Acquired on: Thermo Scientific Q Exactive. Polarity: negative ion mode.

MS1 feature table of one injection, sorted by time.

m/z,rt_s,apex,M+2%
275.114,75,2.2e5,-
315.181,75,2.1e5,-
335.171,75,2.0e5,-
315.145,75,2.0e5,-
138.988,75,1.8e5,-
303.145,75,1.7e5,-
271.119,75,1.5e5,-
212.979,75,1.4e5,-
241.108,75,1.3e5,-
328.984,75,1.3e5,-
375.202,75,1.3e5,-
238.969,75,1.2e5,-
329.161,75,1.2e5,-
219.124,75,1.1e5,-
169.051,75,1.1e5,-
155.108,75,1.1e5,-
287.114,75,1.0e5,-
227.092,75,9.9e4,-
286.974,75,9.5e4,-
393.213,75,9.3e4,-
345.155,75,9.1e4,-
136.862,76,3.9e5,-
203.092,76,3.4e5,-
145.087,76,2.5e5,-
156.912,76,1.7e5,-
189.077,76,1.6e5,-
316.979,76,1.5e5,-
141.056,76,1.4e5,-
221.800,76,1.1e5,-
151.051,76,9.8e4,-
123.009,76,8.5e4,-
231.087,76,3.9e5,-
103.957,76,3.7e5,-
147.066,76,2.2e5,-
184.919,76,1.7e5,-
215.129,76,1.2e5,-
90.028,76,1.2e5,-
110.025,76,1.1e5,-
181.917,76,1.0e5,-
125.061,76,1.0e5,-
